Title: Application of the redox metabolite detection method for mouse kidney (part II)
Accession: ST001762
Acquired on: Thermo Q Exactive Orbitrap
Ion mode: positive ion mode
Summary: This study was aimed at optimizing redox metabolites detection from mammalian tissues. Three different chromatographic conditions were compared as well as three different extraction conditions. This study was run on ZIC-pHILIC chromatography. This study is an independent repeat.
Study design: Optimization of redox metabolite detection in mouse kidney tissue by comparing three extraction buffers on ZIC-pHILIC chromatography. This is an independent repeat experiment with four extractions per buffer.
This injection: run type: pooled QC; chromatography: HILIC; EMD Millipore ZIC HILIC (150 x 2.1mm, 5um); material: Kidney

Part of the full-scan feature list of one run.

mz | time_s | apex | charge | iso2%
90.546 | 235 | 3.1e5 | - | -
261.144 | 235 | 2.7e5 | - | -
421.959 | 235 | 2.4e5 | - | -
730.167 | 235 | 1.6e5 | - | -
492.986 | 235 | 1.3e5 | - | -
128.071 | 235 | 1.2e5 | - | -
90.658 | 235 | 9.3e4 | - | -
255.133 | 235 | 8.6e4 | - | -
388.393 | 235 | 8.6e4 | - | -
260.149 | 235 | 8.2e4 | - | -
212.103 | 237 | 6.3e5 | - | -
414.225 | 237 | 2.0e5 | - | -
240.142 | 237 | 1.7e5 | - | -
143.081 | 237 | 1.4e5 | - | -
256.175 | 237 | 1.1e5 | - | -
196.133 | 237 | 1.0e5 | - | -
90.108 | 237 | 7.4e4 | - | -
470.067 | 237 | 7.0e4 | - | -
818.931 | 238 | 3.6e5 | 1 | -
103.500 | 238 | 3.0e5 | - | -
413.781 | 238 | 2.9e5 | - | -
89.997 | 238 | 2.5e5 | - | -
396.980 | 238 | 2.4e5 | - | -
89.995 | 238 | 1.8e5 | - | -
459.976 | 238 | 1.2e5 | - | -
350.986 | 238 | 1.1e5 | - | -
287.222 | 238 | 9.9e4 | - | -
90.108 | 238 | 8.3e4 | - | -
177.148 | 238 | 8.0e4 | - | -
491.983 | 240 | 5.7e5 | - | -
139.123 | 240 | 7.6e4 | - | -
164.971 | 241 | 1.6e5 | - | -
231.080 | 241 | 1.2e5 | - | -
268.117 | 243 | 3.7e5 | - | -
141.091 | 243 | 1.2e5 | - | -
448.349 | 243 | 9.8e4 | - | -
113.035 | 244 | 1.5e5 | - | -
795.603 | 244 | 1.4e5 | - | -
277.184 | 244 | 1.3e5 | - | -
90.659 | 244 | 1.3e5 | - | -
231.097 | 244 | 1.2e5 | - | -
400.254 | 244 | 1.0e5 | - | -
684.203 | 244 | 9.6e4 | - | -
135.080 | 244 | 9.6e4 | - | -
355.117 | 245 | 1.7e5 | - | -
178.986 | 245 | 9.1e4 | - | -
436.931 | 247 | 3.9e5 | - | -
268.123 | 247 | 2.5e5 | - | -
139.112 | 247 | 1.3e5 | - | -
194.052 | 247 | 1.2e5 | - | -
812.673 | 247 | 8.4e4 | - | -
256.263 | 247 | 7.6e4 | - | -
268.119 | 248 | 6.4e5 | - | -
276.180 | 248 | 6.2e5 | - | -
587.021 | 248 | 4.9e5 | - | -
294.100 | 248 | 2.9e5 | - | -
264.107 | 248 | 2.1e5 | - | -
226.180 | 248 | 1.8e5 | - | -
475.953 | 248 | 1.7e5 | - | -
160.097 | 248 | 1.3e5 | - | -
253.093 | 248 | 1.2e5 | - | -
101.060 | 248 | 1.1e5 | - | -
245.113 | 248 | 1.0e5 | - | -
197.128 | 248 | 9.9e4 | - | -
425.288 | 248 | 8.8e4 | - | -
830.569 | 248 | 8.3e4 | - | -
239.139 | 250 | 8.1e5 | - | -
210.043 | 250 | 7.3e5 | - | -
260.160 | 250 | 7.1e5 | - | -
219.134 | 250 | 6.4e5 | - | -
343.114 | 250 | 4.3e5 | - | -
392.288 | 250 | 3.3e5 | - | -
372.078 | 250 | 2.6e5 | - | -
398.977 | 250 | 1.7e5 | - | -
215.158 | 250 | 1.5e5 | - | -
340.103 | 250 | 1.4e5 | - | -
298.347 | 250 | 1.4e5 | - | -
158.081 | 250 | 1.3e5 | - | -
846.754 | 250 | 1.3e5 | - | -
403.305 | 250 | 1.2e5 | - | -
404.236 | 250 | 1.2e5 | - | -
388.394 | 250 | 1.1e5 | - | -
162.076 | 250 | 1.1e5 | - | -
780.268 | 250 | 9.5e4 | - | -
245.149 | 250 | 9.5e4 | - | -
769.592 | 250 | 8.6e4 | - | -
311.164 | 251 | 8.5e5 | 1 | -
88.022 | 251 | 6.9e5 | - | -
234.134 | 251 | 3.2e5 | - | -
186.076 | 251 | 2.8e5 | - | -
252.107 | 251 | 2.4e5 | - | -
273.144 | 251 | 2.3e5 | - | -
346.222 | 251 | 2.0e5 | - | -
251.077 | 251 | 1.7e5 | - | -
238.038 | 251 | 1.6e5 | - | -
174.022 | 251 | 1.2e5 | - | -
192.033 | 251 | 1.2e5 | - | -
290.207 | 251 | 1.0e5 | - | -
145.170 | 251 | 9.7e4 | - | -
192.047 | 251 | 9.1e4 | - | -
115.075 | 251 | 9.0e4 | - | -
898.785 | 251 | 8.7e4 | - | -
292.284 | 251 | 8.7e4 | - | -
768.707 | 251 | 8.6e4 | - | -
406.208 | 251 | 8.5e4 | - | -
670.988 | 253 | 3.8e5 | 1 | -
262.176 | 253 | 3.2e5 | - | -
838.915 | 253 | 2.6e5 | - | -
240.071 | 253 | 2.1e5 | - | -
496.939 | 253 | 1.7e5 | - | -
191.111 | 253 | 1.3e5 | - | -
808.739 | 253 | 1.2e5 | - | -
780.553 | 253 | 1.1e5 | - | -
199.108 | 253 | 9.8e4 | - | -
708.489 | 253 | 9.5e4 | - | -
276.126 | 253 | 9.1e4 | - | -
354.124 | 254 | 1.5e5 | - | -
347.102 | 254 | 1.2e5 | - | -
220.129 | 254 | 1.2e5 | - | -
316.150 | 254 | 7.9e4 | - | -
222.122 | 256 | 2.6e5 | - | -
160.133 | 256 | 2.5e5 | - | -
852.890 | 256 | 1.9e5 | - | -
157.097 | 256 | 1.7e5 | - | -
318.202 | 256 | 1.2e5 | - | -
630.050 | 256 | 1.1e5 | - | -
157.134 | 256 | 1.0e5 | - | -
202.107 | 257 | 4.2e5 | - | -
181.090 | 257 | 2.4e5 | - | -
204.087 | 257 | 2.1e5 | - | -
220.109 | 257 | 1.8e5 | - | -
258.109 | 257 | 1.5e5 | - | -
656.583 | 257 | 1.5e5 | - | -
858.898 | 257 | 1.1e5 | - | -
810.753 | 257 | 9.6e4 | - | -
837.919 | 259 | 3.3e5 | - | -
184.097 | 259 | 1.9e5 | - | -
246.114 | 259 | 1.2e5 | - | -
824.769 | 259 | 1.2e5 | - | -
245.027 | 259 | 1.1e5 | - | -
233.175 | 259 | 1.0e5 | - | -
161.056 | 259 | 9.6e4 | - | -
852.799 | 259 | 9.5e4 | - | -
171.076 | 260 | 8.9e5 | - | -
177.106 | 260 | 3.9e5 | - | -
904.831 | 260 | 2.6e5 | - | -
456.917 | 260 | 1.3e5 | - | -
240.036 | 260 | 1.2e5 | - | -
438.061 | 260 | 1.2e5 | - | -
879.820 | 260 | 1.2e5 | - | -
293.207 | 260 | 1.2e5 | - | -
132.065 | 260 | 1.1e5 | - | -
145.985 | 260 | 1.0e5 | - | -
112.051 | 260 | 9.7e4 | - | -
493.408 | 260 | 8.9e4 | - | -
261.164 | 260 | 8.6e4 | - | -
440.943 | 261 | 8.4e5 | 1 | -
572.489 | 261 | 4.9e5 | - | -
157.170 | 261 | 3.7e5 | - | -
265.175 | 261 | 2.8e5 | - | -
173.165 | 261 | 1.7e5 | - | -
369.150 | 261 | 1.6e5 | - | -
796.739 | 261 | 1.4e5 | - | -
273.253 | 261 | 1.4e5 | - | -
931.852 | 261 | 1.4e5 | - | -
684.614 | 261 | 1.3e5 | - | -
836.770 | 261 | 1.2e5 | - | -
628.551 | 261 | 1.2e5 | - | -
192.168 | 261 | 1.1e5 | - | -
244.190 | 261 | 1.1e5 | - | -
160.079 | 261 | 1.1e5 | - | -
240.171 | 261 | 1.0e5 | - | -
928.833 | 261 | 9.9e4 | - | -
248.113 | 261 | 9.7e4 | - | -
388.342 | 261 | 9.4e4 | - | -
326.378 | 261 | 8.8e4 | - | -
203.053 | 264 | 1.7e5 | - | -
366.141 | 264 | 1.5e5 | - | -
215.103 | 264 | 1.4e5 | - | -
136.056 | 264 | 1.4e5 | - | -
176.038 | 264 | 1.4e5 | - | -
906.844 | 264 | 1.1e5 | - | -
121.966 | 264 | 1.0e5 | - | -
212.212 | 264 | 9.6e4 | - | -
116.107 | 264 | 9.4e4 | - | -
382.207 | 264 | 9.0e4 | - | -
205.137 | 264 | 8.4e4 | - | -
115.095 | 264 | 7.4e4 | - | -
556.442 | 264 | 7.4e4 | - | -
130.050 | 266 | 2.0e5 | - | -
235.075 | 267 | 1.1e5 | - | -
74.098 | 267 | 8.3e4 | - | -
305.269 | 267 | 8.1e4 | - | -
143.081 | 269 | 5.0e5 | - | -
360.213 | 269 | 1.7e5 | - | -
155.154 | 269 | 1.3e5 | - | -
407.269 | 270 | 7.5e5 | 1 | -
297.181 | 270 | 2.0e5 | - | -
119.035 | 270 | 1.3e5 | - | -
209.059 | 270 | 1.3e5 | - | -
186.149 | 270 | 1.2e5 | - | -
381.188 | 270 | 1.2e5 | - | -
160.120 | 270 | 7.8e4 | - | -
305.171 | 270 | 7.7e4 | - | -
137.059 | 272 | 5.3e5 | - | -
263.069 | 272 | 4.3e5 | - | -
297.058 | 272 | 4.0e5 | - | -
203.103 | 272 | 3.7e5 | - | -
271.092 | 272 | 2.8e5 | - | -
178.053 | 272 | 1.5e5 | - | -
932.860 | 272 | 9.0e4 | - | -
311.037 | 273 | 1.5e5 | - | -
250.038 | 273 | 1.4e5 | - | -
116.071 | 273 | 1.1e5 | - | -
546.464 | 273 | 9.4e4 | - | -
872.771 | 273 | 9.2e4 | - | -
253.180 | 273 | 8.7e4 | - | -
463.147 | 273 | 8.1e4 | - | -
245.059 | 275 | 7.9e5 | 1 | -
260.149 | 275 | 6.6e5 | 1 | -
284.197 | 275 | 6.2e5 | - | -
382.034 | 275 | 2.2e5 | - | -
905.835 | 275 | 1.6e5 | - | -
242.222 | 275 | 1.6e5 | - | -
235.913 | 275 | 1.6e5 | - | -
246.145 | 275 | 1.5e5 | - | -
136.067 | 275 | 1.5e5 | - | -
149.117 | 275 | 1.3e5 | - | -
431.384 | 275 | 1.3e5 | - | -
139.123 | 275 | 1.2e5 | - | -
169.170 | 275 | 9.9e4 | - | -
153.091 | 275 | 9.8e4 | - | -
210.134 | 275 | 9.1e4 | - | -
462.925 | 275 | 8.9e4 | - | -
74.098 | 275 | 7.6e4 | - | -
364.342 | 275 | 6.9e4 | - | -
408.971 | 276 | 2.3e5 | - | -
930.848 | 276 | 2.1e5 | - | -
277.049 | 276 | 1.4e5 | - | -
259.201 | 276 | 1.4e5 | - | -
139.042 | 276 | 1.1e5 | - | -
796.738 | 276 | 1.1e5 | - | -
192.087 | 276 | 1.0e5 | - | -
132.102 | 276 | 7.2e4 | - | -
206.048 | 278 | 4.6e5 | - | -
457.222 | 278 | 2.3e5 | - | -
200.165 | 278 | 1.6e5 | - | -
446.121 | 278 | 1.5e5 | - | -
199.071 | 278 | 1.4e5 | - | -
230.139 | 278 | 1.2e5 | - | -
285.051 | 278 | 1.2e5 | - | -
823.758 | 278 | 1.1e5 | - | -
804.944 | 278 | 1.1e5 | - | -
412.164 | 278 | 1.0e5 | - | -
175.108 | 278 | 9.7e4 | - | -
815.697 | 278 | 7.6e4 | - | -
188.055 | 278 | 7.5e4 | - | -
418.107 | 279 | 5.4e5 | 1 | -
146.081 | 279 | 2.1e5 | - | -
173.092 | 279 | 2.0e5 | - | -
245.149 | 279 | 1.6e5 | - | -
229.216 | 279 | 1.3e5 | - | -
240.134 | 279 | 1.2e5 | - | -
215.139 | 279 | 9.8e4 | - | -
284.331 | 279 | 9.7e4 | - | -
193.002 | 279 | 8.6e4 | - | -
344.207 | 279 | 7.9e4 | - | -
332.279 | 279 | 7.7e4 | - | -
166.073 | 280 | 8.5e5 | - | -
250.111 | 280 | 1.2e5 | - | -
280.162 | 280 | 1.2e5 | - | -
684.204 | 280 | 9.4e4 | - | -
287.222 | 280 | 9.1e4 | - | -
787.667 | 280 | 7.0e4 | - | -
186.196 | 280 | 6.8e4 | - | -
164.038 | 282 | 9.0e4 | - | -
182.030 | 283 | 3.4e5 | - | -
174.076 | 283 | 8.9e4 | - | -
227.125 | 285 | 4.2e5 | - | -
285.156 | 285 | 3.2e5 | - | -
339.264 | 285 | 2.8e5 | - | -
115.063 | 285 | 2.2e5 | - | -
136.048 | 285 | 1.3e5 | - | -
157.134 | 285 | 1.1e5 | - | -
305.269 | 285 | 9.2e4 | - | -
167.076 | 285 | 8.1e4 | - | -
105.954 | 285 | 6.7e4 | - | -
120.089 | 285 | 6.7e4 | - | -
301.049 | 286 | 7.4e5 | - | -
417.114 | 286 | 3.5e5 | - | -
166.079 | 288 | 1.9e5 | - | -
339.141 | 288 | 1.5e5 | - | -
440.090 | 288 | 1.3e5 | - | -
114.070 | 288 | 1.3e5 | - | -
285.200 | 288 | 1.2e5 | - | -
158.081 | 288 | 1.0e5 | - | -
816.932 | 288 | 7.8e4 | - | -
242.066 | 288 | 7.2e4 | - | -
226.082 | 289 | 7.6e5 | - | -
146.118 | 289 | 4.8e5 | - | -
434.146 | 289 | 2.3e5 | - | -
206.066 | 289 | 2.1e5 | - | -
663.031 | 289 | 1.5e5 | - | -
236.113 | 289 | 1.4e5 | - | -
272.149 | 289 | 1.0e5 | - | -
86.060 | 289 | 9.9e4 | - | -
439.097 | 289 | 8.4e4 | - | -
275.258 | 289 | 7.3e4 | - | -
156.066 | 291 | 1.1e5 | - | -
112.051 | 291 | 1.1e5 | - | -
241.154 | 292 | 5.8e5 | 1 | -
415.098 | 292 | 5.7e5 | - | -
181.053 | 292 | 2.7e5 | - | -
98.984 | 292 | 1.5e5 | - | -
167.084 | 292 | 1.3e5 | - | -
193.083 | 292 | 9.7e4 | - | -
302.052 | 292 | 9.4e4 | - | -
317.207 | 292 | 6.7e4 | - | -
318.191 | 294 | 4.2e5 | - | -
438.093 | 294 | 3.8e5 | - | -
175.111 | 294 | 3.3e5 | - | -
437.080 | 294 | 2.8e5 | - | -
149.060 | 294 | 2.7e5 | - | -
103.054 | 294 | 2.1e5 | - | -
205.097 | 294 | 2.0e5 | - | -
264.053 | 294 | 1.2e5 | - | -
653.041 | 294 | 1.1e5 | - | -
302.171 | 294 | 8.8e4 | - | -
283.129 | 294 | 7.6e4 | - | -
357.283 | 294 | 7.6e4 | - | -
245.077 | 295 | 9.0e5 | - | -
685.013 | 295 | 5.4e5 | 1 | -
201.087 | 295 | 4.9e5 | - | -
255.145 | 295 | 3.0e5 | - | -
221.059 | 295 | 2.5e5 | - | -
166.079 | 295 | 2.3e5 | - | -
166.081 | 295 | 2.3e5 | - | -
125.071 | 295 | 2.3e5 | - | -
166.098 | 295 | 1.2e5 | - | -
150.076 | 295 | 1.1e5 | - | -
360.069 | 295 | 9.7e4 | - | -
196.133 | 295 | 9.6e4 | - | -
91.054 | 295 | 8.6e4 | - | -
298.114 | 297 | 5.8e5 | - | -
208.100 | 297 | 5.2e5 | - | -
308.117 | 297 | 4.2e5 | 2 | -
267.058 | 297 | 3.6e5 | - | -
371.032 | 297 | 1.8e5 | - | -
131.049 | 297 | 1.7e5 | - | -
415.211 | 297 | 1.6e5 | - | -
230.158 | 297 | 1.6e5 | - | -
247.092 | 297 | 1.1e5 | - | -
422.338 | 297 | 1.0e5 | - | -
223.069 | 297 | 9.9e4 | - | -
160.060 | 297 | 9.4e4 | - | -
758.222 | 297 | 9.1e4 | - | -
210.050 | 297 | 9.0e4 | - | -
473.321 | 297 | 8.1e4 | - | -
769.556 | 297 | 7.8e4 | - | -
242.000 | 297 | 7.5e4 | - | -
289.175 | 298 | 3.3e5 | - | -
253.118 | 298 | 1.3e5 | - | -
684.203 | 298 | 7.4e4 | - | -
289.040 | 300 | 3.6e5 | - | -
246.110 | 300 | 2.0e5 | - | -
249.102 | 300 | 1.2e5 | - | -
148.025 | 300 | 1.2e5 | - | -
337.143 | 300 | 9.8e4 | - | -
138.102 | 300 | 9.3e4 | - | -
105.954 | 300 | 8.5e4 | - | -
338.087 | 301 | 3.4e5 | - | -
312.152 | 301 | 3.3e5 | - | -
223.034 | 301 | 2.0e5 | - | -
493.408 | 301 | 1.1e5 | - | -
159.157 | 301 | 1.1e5 | - | -
145.170 | 301 | 1.1e5 | - | -
358.201 | 301 | 1.1e5 | - | -
289.273 | 301 | 9.8e4 | - | -
706.994 | 301 | 9.4e4 | - | -
253.179 | 301 | 8.4e4 | - | -
294.206 | 301 | 7.5e4 | - | -
436.342 | 302 | 6.8e5 | - | -
116.053 | 302 | 2.8e5 | - | -
306.300 | 302 | 1.7e5 | - | -
330.059 | 302 | 1.6e5 | - | -
301.139 | 302 | 1.6e5 | - | -
303.191 | 302 | 1.5e5 | - | -
231.097 | 302 | 1.4e5 | - | -
212.149 | 302 | 1.0e5 | - | -
256.175 | 302 | 9.6e4 | - | -
808.738 | 302 | 7.9e4 | - | -
316.212 | 302 | 7.7e4 | - | -
102.055 | 302 | 6.9e4 | - | -
171.138 | 304 | 3.8e5 | - | -
277.200 | 304 | 2.6e5 | - | -
193.101 | 304 | 1.9e5 | - | -
254.125 | 304 | 1.6e5 | - | -
250.104 | 304 | 1.5e5 | - | -
327.078 | 304 | 1.3e5 | - | -
144.065 | 304 | 1.2e5 | - | -
